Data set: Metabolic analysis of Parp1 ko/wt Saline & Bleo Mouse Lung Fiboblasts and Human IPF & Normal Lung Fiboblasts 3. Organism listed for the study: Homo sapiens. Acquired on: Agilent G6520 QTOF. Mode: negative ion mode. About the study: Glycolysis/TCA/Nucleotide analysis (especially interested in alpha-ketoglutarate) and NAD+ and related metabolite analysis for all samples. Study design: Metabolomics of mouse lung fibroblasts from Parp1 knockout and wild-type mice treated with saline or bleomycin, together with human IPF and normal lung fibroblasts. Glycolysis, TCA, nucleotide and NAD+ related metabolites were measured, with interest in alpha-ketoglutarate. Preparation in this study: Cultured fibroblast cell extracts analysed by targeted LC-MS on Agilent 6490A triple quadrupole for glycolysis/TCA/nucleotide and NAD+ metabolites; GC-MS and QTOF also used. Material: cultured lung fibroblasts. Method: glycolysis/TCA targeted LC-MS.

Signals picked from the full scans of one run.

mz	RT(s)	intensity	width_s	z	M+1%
484.975	718	1.8e3	12	-	-
470.940	718	1.1e3	25	-	-
192.068	718	8.8e2	32	-	-
634.032	718	7.8e2	39	-	-
127.001	719	2.2e3	93	-	-
738.979	719	1.5e3	37	-	-
526.903	719	1.4e3	64	-	-
258.929	719	1.0e3	67	-	-
772.900	719	1.0e3	34	-	-
306.935	719	9.5e2	15	-	-
772.981	719	9.2e2	25	-	-
298.925	719	8.7e2	25	-	-
960.975	719	8.6e2	19	-	-
797.030	719	8.4e2	19	-	-
730.897	719	7.9e2	12	-	-
257.050	720	1.3e3	23	-	-
281.251	720	1.1e3	12	-	-
146.983	720	8.3e2	14	-	-
982.295	720	7.6e2	7	-	-
586.851	720	7.4e2	14	-	-
690.903	721	1.5e3	7	-	-
256.931	721	1.1e3	5	-	-
255.106	721	1.0e3	47	-	-
566.984	721	1.0e3	11	-	-
494.298	721	8.5e2	27	-	-
225.097	722	2.3e3	19	-	-
282.974	722	1.9e3	69	-	-
386.941	723	2.7e3	100	-	-
304.939	723	2.2e3	109	-	-
484.979	723	1.8e3	29	-	-
632.946	723	1.8e3	12	-	-
528.976	723	1.4e3	15	-	-
738.992	723	1.3e3	33	-	-
607.384	724	7.0e2	14	-	-
468.945	725	2.0e3	78	-	-
368.971	725	1.0e3	6	-	-
528.899	725	8.9e2	28	-	-
503.270	725	7.4e2	16	-	-
389.026	725	7.1e2	11	-	-
796.943	726	1.0e3	9	-	-
666.857	726	8.6e2	9	-	-
575.997	726	7.2e2	14	-	-
552.943	727	1.1e3	9	-	-
235.181	727	9.1e2	21	-	-
755.972	727	8.8e2	6	-	-
480.948	727	7.6e2	12	-	-
590.946	728	1.3e3	16	-	-
340.987	728	1.2e3	48	-	-
984.010	728	1.2e3	51	-	-
388.942	728	1.1e3	20	-	-
796.955	728	9.9e2	18	-	-
696.987	728	8.1e2	12	-	-
529.285	729	7.2e2	21	-	-
680.953	729	7.0e2	22	-	-
143.021	730	2.2e3	84	-	-
715.033	730	1.4e3	13	-	-
283.066	730	1.2e3	21	-	-
404.970	730	1.1e3	29	-	-
450.978	730	9.7e2	31	-	-
610.898	730	9.5e2	8	-	-
648.898	730	9.0e2	52	-	-
334.131	730	8.3e2	29	-	-
446.896	730	7.9e2	64	-	-
584.854	730	7.1e2	15	-	-
690.988	731	1.2e3	23	-	-
59.084	731	9.6e2	105	-	-
610.977	731	8.7e2	29	-	-
296.928	732	1.3e3	49	-	-
152.937	732	1.2e3	17	-	-
316.943	732	8.0e2	14	-	-
581.955	732	7.8e2	77	-	-
502.858	732	7.7e2	13	-	-
380.928	732	7.4e2	33	-	-
217.116	732	7.2e2	19	-	-
754.943	732	6.9e2	21	-	-
368.975	733	1.2e3	22	-	-
672.945	733	8.9e2	26	-	-
978.967	733	7.8e2	31	-	-
253.215	733	7.7e2	7	-	-
346.017	733	7.6e2	23	-	-
173.104	735	2.3e3	57	-	-
857.971	735	1.1e3	91	-	-
614.981	735	1.1e3	41	-	-
388.938	735	1.1e3	52	-	-
306.938	735	1.1e3	37	-	-
470.945	735	9.4e2	21	-	-
632.947	736	1.6e3	27	-	-
291.006	736	7.3e2	12	-	-
263.013	737	2.8e3	46	-	-
446.976	737	1.3e3	8	-	-
284.267	737	1.3e3	215	-	-
608.902	737	1.2e3	30	-	-
171.103	737	9.8e2	16	-	-
217.119	737	9.1e2	11	-	-
532.980	738	1.2e3	73	-	-
258.985	738	7.2e2	12	-	-
614.984	739	9.9e2	27	-	-
709.940	739	8.7e2	31	-	-
363.982	739	8.5e2	23	-	-
591.021	739	7.4e2	21	-	-
